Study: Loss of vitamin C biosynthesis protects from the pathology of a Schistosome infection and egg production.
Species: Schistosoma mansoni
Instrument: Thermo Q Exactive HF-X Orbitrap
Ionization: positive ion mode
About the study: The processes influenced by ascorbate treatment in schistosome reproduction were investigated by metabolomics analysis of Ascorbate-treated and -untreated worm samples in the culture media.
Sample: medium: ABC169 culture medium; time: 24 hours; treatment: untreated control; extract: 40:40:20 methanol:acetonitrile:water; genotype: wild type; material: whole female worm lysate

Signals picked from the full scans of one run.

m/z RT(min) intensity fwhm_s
140.010 7.37 4.6e5 12
70.022 7.37 2.1e5 17
257.021 7.39 5.8e5 14
259.205 7.39 5.6e5 17
166.026 7.39 4.7e5 14
198.097 7.39 4.1e5 29
537.514 7.39 3.8e5 6
240.098 7.39 3.6e5 12
77.880 7.39 3.0e5 19
77.869 7.39 2.8e5 33
467.143 7.41 6.5e5 26
300.470 7.41 4.7e5 15
445.162 7.41 4.6e5 8
77.812 7.41 2.4e5 27
362.082 7.43 2.0e6 18
446.157 7.43 1.8e6 14
131.081 7.43 1.5e6 16
284.105 7.43 1.0e6 9
389.178 7.43 8.8e5 14
104.127 7.43 6.9e5 7
203.052 7.43 6.9e5 10
268.103 7.43 5.1e5 19
120.090 7.43 4.4e5 7
484.113 7.45 1.9e6 27
91.052 7.45 1.1e6 11
483.117 7.45 6.4e5 7
361.086 7.45 5.2e5 15
719.269 7.45 4.8e5 14
448.141 7.45 4.5e5 6
469.143 7.45 3.5e5 24
407.073 7.47 6.3e5 7
230.078 7.47 5.8e5 6
391.100 7.47 4.8e5 6
195.079 7.47 1.8e5 5
96.044 7.48 2.7e5 11
116.047 7.48 2.6e5 9
126.055 7.50 5.2e5 20
126.022 7.52 9.5e5 9
187.030 7.52 5.6e5 15
741.251 7.52 3.0e5 10
349.116 7.52 2.7e5 10
162.076 7.54 6.1e5 24
132.073 7.56 1.8e6 8
134.081 7.56 5.7e5 12
132.071 7.56 4.9e5 9
356.143 7.56 4.0e5 16
194.117 7.56 2.5e5 9
130.046 7.58 1.6e6 14
686.096 7.58 8.7e5 17
375.064 7.58 3.8e5 8
429.087 7.58 3.4e5 7
130.022 7.60 1.5e6 6
147.060 7.60 4.5e5 14
91.054 7.60 3.1e5 18
286.149 7.60 3.1e5 8
359.090 7.60 2.8e5 8
100.075 7.60 2.2e5 10
229.117 7.62 1.7e6 15
343.163 7.62 1.4e6 12
130.054 7.62 1.4e6 10
147.085 7.62 1.3e6 8
191.040 7.62 1.2e6 10
207.014 7.62 9.0e5 15
130.057 7.62 6.7e5 7
151.047 7.62 6.5e5 14
147.091 7.62 6.2e5 11
564.048 7.62 4.5e5 10
315.126 7.62 4.0e5 9
82.065 7.62 3.9e5 17
112.039 7.62 2.9e5 16
152.032 7.62 2.2e5 10
586.029 7.62 2.2e5 8
77.847 7.62 2.0e5 7
130.077 7.63 2.2e6 6
148.073 7.63 2.1e6 10
114.066 7.63 1.9e6 15
225.395 7.63 7.5e5 16
131.047 7.63 7.4e5 12
702.069 7.63 3.9e5 11
269.110 7.63 3.6e5 6
133.073 7.65 1.3e6 14
132.081 7.65 9.3e5 12
130.058 7.65 9.2e5 7
130.055 7.65 7.2e5 12
130.043 7.65 6.2e5 8
130.043 7.65 5.2e5 11
85.028 7.65 5.0e5 11
249.155 7.65 4.8e5 11
149.023 7.65 4.7e5 22
72.056 7.65 3.7e5 12
225.053 7.65 3.2e5 10
148.559 7.65 2.8e5 11
145.615 7.65 2.7e5 9
247.128 7.67 1.7e6 8
146.081 7.67 1.6e6 19
80.049 7.67 1.4e6 14
128.070 7.67 8.7e5 28
290.133 7.67 8.1e5 8
132.087 7.67 7.6e5 10
132.067 7.67 7.2e5 12
